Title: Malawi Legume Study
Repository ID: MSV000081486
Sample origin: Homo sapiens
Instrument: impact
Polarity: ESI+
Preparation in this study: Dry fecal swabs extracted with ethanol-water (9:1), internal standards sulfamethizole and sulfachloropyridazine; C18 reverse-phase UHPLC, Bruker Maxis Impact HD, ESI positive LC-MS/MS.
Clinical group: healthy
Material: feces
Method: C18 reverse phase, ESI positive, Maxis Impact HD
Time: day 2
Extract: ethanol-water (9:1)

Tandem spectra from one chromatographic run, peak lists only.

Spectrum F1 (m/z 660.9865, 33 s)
strong (>30%): 224.933 226.066 228.967 241.039 323.760 336.070 343.863 393.966 408.964 483.892 524.775 540.764 580.891 593.012 595.017 622.020 629.708 650.006 652.782 653.756

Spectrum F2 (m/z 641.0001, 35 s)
strong (>30%): 641.008
medium (5-30%): 212.891 212.916 264.038 268.913 281.314 326.013 330.746 338.005 347.099 353.985 368.854 397.991 400.331 411.404 425.308 472.841 479.974 502.005 508.808 539.862 562.005 576.269 576.646 582.042 595.858 602.013 630.692

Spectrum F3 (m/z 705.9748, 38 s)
strong (>30%): 644.015 705.984
medium (5-30%): 80.947 118.921 149.058 154.931 244.930 246.101 247.934 293.952 335.931 338.104 339.230 362.014 389.037 393.955 396.931 404.899 407.909 439.942 443.945 465.961 538.001 561.990 582.014 602.030 643.891 645.020

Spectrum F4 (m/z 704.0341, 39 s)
strong (>30%): 644.015
medium (5-30%): 83.051 140.069 185.097 228.910 242.940 279.037 288.899 311.004 332.855 348.951 399.975 405.928 455.987 484.349 499.998 501.948 520.153 540.032 562.111 582.028 602.029 603.054 621.893 627.891 643.905 645.009 697.833

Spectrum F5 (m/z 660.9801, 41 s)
strong (>30%): 136.062 159.008 250.088 267.082 271.017 313.901 348.058 397.862 428.071 476.789 507.705 510.919 538.920 553.040 560.422 562.033 578.694 609.792 620.849 622.029 641.013 641.444 641.495
medium (5-30%): 123.054 368.876 466.940 517.933 613.803

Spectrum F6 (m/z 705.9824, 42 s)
strong (>30%): 644.010
medium (5-30%): 214.968 270.963 294.944 361.005 373.986 449.848 511.923 568.218 582.007 602.015 622.026 645.014
weak (<5%): 82.945 290.901 300.943 321.937 333.809 381.902 398.011 422.926 472.842 512.569 532.371 603.025 611.853 612.209 640.988

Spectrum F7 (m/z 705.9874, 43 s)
strong (>30%): 644.010 705.982
medium (5-30%): 246.923 254.929 387.821 501.592 519.124 531.257 540.013 602.025 621.996 622.032 643.830 643.941 645.014 646.031
weak (<5%): 139.038 191.954 204.980 331.927 342.902 503.960 537.964 561.997 603.011 624.018 666.140 701.941

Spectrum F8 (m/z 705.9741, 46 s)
strong (>30%): 644.012
medium (5-30%): 420.978 458.128 497.911 547.543 565.957 602.020 622.027 643.945 645.004 646.027 705.981
weak (<5%): 289.953 320.191 366.154 375.049 413.964 423.110 447.092 447.331 479.982 487.808 491.847 497.011 568.934 643.796 643.864 645.064

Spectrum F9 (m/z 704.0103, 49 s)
strong (>30%): 644.011
medium (5-30%): 115.034 139.054 298.102 319.851 332.907 336.924 392.133 396.952 428.743 451.925 454.886 459.813 499.955 531.412 544.094 552.560 556.041 583.930 601.995 614.908 622.458 626.516 630.714 643.841 643.935 645.020 666.980

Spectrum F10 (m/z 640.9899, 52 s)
strong (>30%): 210.917 244.923 268.051 270.922 274.898 314.946 332.953 391.978 408.927 453.925 455.980 458.830 473.428 479.237 505.889 509.319 517.998 519.942 521.765 522.456 532.391 532.998 540.021 582.278 597.958 602.010 629.772 637.968

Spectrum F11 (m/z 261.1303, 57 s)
strong (>30%): 261.131
medium (5-30%): 137.097 149.094 165.052 211.030 220.977 238.009 239.025 248.089 251.068 255.918

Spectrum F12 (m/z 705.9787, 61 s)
strong (>30%): 644.010
medium (5-30%): 311.788 319.900 330.935 351.138 380.940 417.999 440.989 473.049 522.502 562.001 601.976 602.014 611.744 622.015 643.843 645.008 650.019 705.987
weak (<5%): 223.823 258.104 296.960 339.218 402.820 425.995 450.820 508.827 541.996

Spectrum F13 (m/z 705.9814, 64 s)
strong (>30%): 644.008 705.985
medium (5-30%): 89.106 102.966 196.067 226.927 252.946 281.940 281.963 327.963 336.950 348.658 349.962 351.959 455.986 577.027 582.016 602.023 603.048 619.968 641.028 645.007
weak (<5%): 388.014 398.982 480.818 604.041 614.801 693.718

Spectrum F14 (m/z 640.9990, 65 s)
strong (>30%): 518.006 534.913 602.022 640.996
medium (5-30%): 202.973 210.915 223.976 228.055 245.935 276.926 297.938 332.230 344.785 345.009 351.961 352.913 366.949 370.973 384.970 397.961 415.987 435.974 440.885 474.015 518.921 582.011 584.014 605.656

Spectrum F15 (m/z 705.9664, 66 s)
strong (>30%): 644.010
medium (5-30%): 204.977 209.046 271.100 368.889 437.082 447.009 482.969 509.371 554.792 582.016 602.029 622.038 643.949 644.877 662.022
weak (<5%): 168.002 205.012 237.074 286.941 300.993 342.873 363.962 439.864 604.834 620.358 645.106 645.998

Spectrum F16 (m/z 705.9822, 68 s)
strong (>30%): 602.026 644.006 645.019 705.983
medium (5-30%): 86.096 220.884 247.936 258.972 285.957 337.973 396.950 416.959 440.984 448.837 455.993 480.779 500.816 509.162 539.988 542.000 562.020 585.551 622.043 650.037 679.113 685.133 685.980
weak (<5%): 288.918

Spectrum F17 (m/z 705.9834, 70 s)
strong (>30%): 644.009 705.980
medium (5-30%): 602.028 622.033 643.922 645.015
weak (<5%): 130.993 319.195 326.901 344.875 353.957 354.972 382.866 397.001 434.000 440.952 450.937 483.314 484.031 535.498 593.512 601.953 603.031 615.954 640.962 642.991 643.851 685.979

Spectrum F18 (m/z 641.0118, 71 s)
strong (>30%): 245.942 455.995 582.012 602.034 603.028 622.024
medium (5-30%): 226.942 266.915 318.194 330.847 335.952 337.103 355.054 373.969 383.019 391.819 413.963 466.007 475.000 499.467 500.970 517.472 521.994 562.009 600.917 623.052 632.013 638.974

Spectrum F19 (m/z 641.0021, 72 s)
strong (>30%): 602.022 641.006
medium (5-30%): 157.993 249.056 290.931 318.996 332.966 339.993 353.946 361.020 395.345 417.823 427.027 443.329 447.784 460.712 491.020 504.974 523.939 537.978 540.970 562.018 575.433 582.036 591.930 597.949 626.846 637.975

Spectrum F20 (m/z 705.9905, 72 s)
strong (>30%): 644.012
medium (5-30%): 224.929 495.965 602.035 622.023 622.073 645.013
weak (<5%): 102.970 241.970 288.948 305.832 318.987 350.895 429.831 498.869 499.006 515.939 518.006 521.999 539.009 540.004 562.026 599.861 600.848 601.103 602.069 604.014 685.973

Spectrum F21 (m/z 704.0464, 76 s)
strong (>30%): 644.014
medium (5-30%): 82.943 83.060 84.959 185.041 247.941 311.920 336.009 393.956 395.216 485.191 485.466 540.962 562.070 573.975 602.028 618.149 621.990 622.037 628.140 637.977 638.676 643.871 644.375 644.953 645.025 646.031 700.946

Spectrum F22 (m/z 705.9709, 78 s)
strong (>30%): 644.011
medium (5-30%): 197.915 289.061 353.020 486.426 491.474 530.361 568.797 602.012 622.030 630.779 645.014 646.019
weak (<5%): 84.025 88.113 181.087 334.839 358.242 457.823 477.994 532.775 545.901 571.146 582.003 622.998 640.997 643.955 679.014

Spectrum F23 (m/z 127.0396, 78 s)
strong (>30%): 84.960 127.037
medium (5-30%): 102.971 115.027

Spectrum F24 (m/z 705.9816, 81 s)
strong (>30%): 644.013
medium (5-30%): 86.099 245.909 292.943 402.838 455.948 495.703 516.412 602.029 614.077 622.026 644.932 645.017 656.406 665.394 705.979
weak (<5%): 287.943 310.940 369.972 393.792 417.023 445.940 532.915 582.012 584.297 625.872 657.979 661.978

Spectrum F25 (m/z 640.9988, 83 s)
strong (>30%): 602.020 641.001
medium (5-30%): 149.934 252.973 254.922 264.978 272.832 336.913 353.957 359.016 392.955 426.222 435.979 438.350 445.029 456.023 462.837 478.002 496.184 503.917 517.998 519.001 560.451 562.017 562.144 603.018 617.939 634.845

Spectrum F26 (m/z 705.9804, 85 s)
strong (>30%): 644.011
medium (5-30%): 266.932 589.796 602.021 622.012 645.008 645.994 659.971 705.980
weak (<5%): 84.901 88.112 272.938 291.972 338.116 339.889 346.229 372.832 373.957 468.926 486.416 519.991 553.420 567.005 581.970 603.016 622.054 636.813 642.262

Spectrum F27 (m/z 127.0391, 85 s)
strong (>30%): 84.959 127.039
medium (5-30%): 82.058 85.964 98.009 110.062
weak (<5%): 102.969

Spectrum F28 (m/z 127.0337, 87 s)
strong (>30%): 84.958 102.970
medium (5-30%): 82.066 86.955 105.000 108.042 114.027 120.970

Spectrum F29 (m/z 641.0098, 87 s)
strong (>30%): 641.001
medium (5-30%): 101.006 107.053 147.953 247.020 248.977 304.764 335.976 376.741 393.935 400.395 418.435 431.176 435.992 446.777 478.479 497.989 518.005 521.774 542.012 562.013 581.979 583.404 585.161 599.975 602.034 603.029 622.036

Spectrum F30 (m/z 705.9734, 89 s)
strong (>30%): 644.015 705.983
medium (5-30%): 84.960 182.991 186.961 245.938 371.951 397.992 440.858 455.992 456.985 487.980 491.690 513.975 546.999 558.687 569.481 579.862 592.783 602.046 608.837 622.030 623.026 643.959 644.891 645.020 645.450 695.946

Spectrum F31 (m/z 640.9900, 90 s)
strong (>30%): 331.004 602.023
medium (5-30%): 212.975 219.018 231.937 235.033 241.074 263.948 268.970 271.990 290.983 336.989 352.049 384.871 429.027 456.017 488.873 492.832 495.769 518.020 521.996 529.955 543.972 557.020 575.943 582.007 603.019 622.018

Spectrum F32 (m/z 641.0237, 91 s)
strong (>30%): 538.000 602.021 622.027
medium (5-30%): 121.995 222.984 227.890 245.934 249.906 310.947 331.949 372.955 380.781 387.012 451.919 455.767 460.987 468.951 481.099 495.102 500.940 519.000 558.025 582.033 603.045 608.717 622.089 623.040 637.962

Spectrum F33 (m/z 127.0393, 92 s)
strong (>30%): 84.961 127.039
medium (5-30%): 84.043 100.042 102.972 108.039 120.954
weak (<5%): 85.958

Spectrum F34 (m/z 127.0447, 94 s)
strong (>30%): 84.959
medium (5-30%): 100.046 102.970 108.045 114.026 120.980

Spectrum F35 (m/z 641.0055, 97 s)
strong (>30%): 602.017 641.006
medium (5-30%): 125.987 165.008 250.936 271.959 315.015 327.005 331.953 369.978 373.959 387.184 388.329 393.967 404.887 442.856 445.841 462.101 470.958 476.007 483.704 501.986 540.006 582.015 594.894 602.947 603.031 637.976

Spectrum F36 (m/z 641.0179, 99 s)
strong (>30%): 602.020 641.017
medium (5-30%): 194.916 204.083 204.976 245.908 271.955 286.874 288.988 332.935 370.957 373.968 374.968 375.832 425.942 476.983 483.758 488.819 500.888 549.703 556.926 562.002 582.012 583.826 593.152 597.973 599.942 623.045

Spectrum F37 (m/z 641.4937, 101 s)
strong (>30%): 602.021
medium (5-30%): 245.940 286.936 299.989 338.981 345.047 349.952 354.956 386.953 434.399 443.374 444.322 455.987 475.875 518.017 528.913 542.973 562.017 571.742 576.078 590.524 594.839 601.912 601.944 603.021 603.059 622.028 631.847

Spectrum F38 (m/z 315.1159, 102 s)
strong (>30%): 149.060
medium (5-30%): 105.033 133.008 150.061 237.026 263.080 265.023 273.114 303.183
weak (<5%): 261.038 279.227

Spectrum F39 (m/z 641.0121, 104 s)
strong (>30%): 641.004
medium (5-30%): 170.970 180.015 209.966 212.929 263.949 264.976 285.944 311.948 318.912 327.108 350.791 366.914 388.666 432.906 439.984 490.728 510.116 512.877 539.994 557.022 557.944 562.010 579.138 602.028 603.028 618.782 619.962

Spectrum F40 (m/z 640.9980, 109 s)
strong (>30%): 602.028 641.000
medium (5-30%): 149.947 181.810 288.027 298.999 327.319 330.314 331.030 338.106 340.022 363.802 368.873 375.069 392.956 393.966 401.272 422.929 437.810 476.002 478.726 491.495 500.481 541.944 581.825 582.007 597.972 602.259

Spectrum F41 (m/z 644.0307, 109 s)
strong (>30%): 602.020 640.996
medium (5-30%): 243.962 246.926 287.871 326.877 331.970 337.204 352.947 369.897 381.856 428.817 437.938 437.989 477.995 507.954 510.361 552.573 581.999 583.015 595.962 597.943 603.014 637.995 640.276 641.462 641.514 642.001

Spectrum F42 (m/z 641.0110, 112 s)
strong (>30%): 582.026 602.022 603.034 641.005
medium (5-30%): 134.922 136.079 176.147 183.954 204.976 232.925 272.097 280.914 329.207 332.935 348.183 371.968 391.924 409.911 413.982 415.974 435.979 445.910 482.263 536.811 540.010 562.007 581.000 617.972

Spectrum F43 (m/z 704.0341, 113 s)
strong (>30%): 644.010
medium (5-30%): 507.917 602.028 603.045 622.027 645.019
weak (<5%): 271.991 309.907 310.915 339.231 340.956 419.930 436.974 476.846 476.979 483.936 484.902 485.933 511.359 515.458 518.013 582.026 600.784 616.109 640.972 645.153 698.993 701.221

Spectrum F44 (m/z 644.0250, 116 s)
strong (>30%): 602.023 640.997
medium (5-30%): 184.974 212.911 263.912 274.908 287.951 301.103 312.007 369.094 378.966 395.922 395.962 400.842 414.898 444.502 448.915 477.980 523.193 526.873 549.415 583.984 598.335 601.972 603.016 641.502 641.543 642.032

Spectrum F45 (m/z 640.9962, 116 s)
strong (>30%): 455.994 602.021 641.003
medium (5-30%): 165.940 191.961 254.920 289.001 314.951 328.002 332.945 334.808 392.076 411.995 433.918 455.921 467.139 484.030 486.914 517.985 520.001 532.754 538.005 541.545 558.377 562.009 574.433 578.952 619.954

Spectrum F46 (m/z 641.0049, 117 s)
strong (>30%): 602.017 641.004
medium (5-30%): 140.065 210.918 234.920 268.983 276.929 305.380 311.966 317.998 331.960 339.213 340.213 350.944 361.075 385.005 390.848 393.969 455.756 531.437 540.002 542.004 574.199 580.448 585.011 602.695 603.020 639.487

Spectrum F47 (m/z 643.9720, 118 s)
strong (>30%): 641.005
medium (5-30%): 138.983 190.968 209.083 224.076 225.964 240.138 244.924 317.999 321.213 333.031 358.980 393.972 402.903 458.036 475.937 510.584 559.948 595.845 599.811 602.014 603.017 620.977 622.035 640.004 641.460 641.526 642.246

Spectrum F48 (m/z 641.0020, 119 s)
strong (>30%): 602.025 641.001
medium (5-30%): 214.783 227.976 237.030 247.901 248.934 290.911 290.935 341.049 413.091 448.471 459.976 468.040 476.919 495.710 496.485 518.996 519.990 540.865 544.865 544.991 549.281 573.596 582.356 589.794 592.076 603.049

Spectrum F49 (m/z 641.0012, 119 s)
strong (>30%): 602.016 641.000
medium (5-30%): 170.013 185.954 210.012 218.980 247.930 250.953 302.953 392.833 393.972 394.868 403.017 434.968 455.990 533.903 537.997 559.488 562.008 582.018 590.370 595.650 602.448 602.984 603.029 604.465 605.031 622.037

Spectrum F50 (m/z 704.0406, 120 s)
strong (>30%): 644.006
medium (5-30%): 192.930 275.922 346.930 378.896 409.267 622.020 645.008 702.308
weak (<5%): 316.841 368.285 373.972 456.011 460.976 470.882 476.108 480.854 518.007 582.022 595.438 602.015 628.704 635.483 641.513 642.769 672.574 682.891 685.948

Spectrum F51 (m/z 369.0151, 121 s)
strong (>30%): 109.101 135.010 135.101 153.007 176.153 189.965 208.925 212.911 226.976 229.922 273.005 275.179 286.015 294.937 305.974 310.235 328.997 338.662 338.734 338.998 339.714 349.004 357.016 359.257 367.063
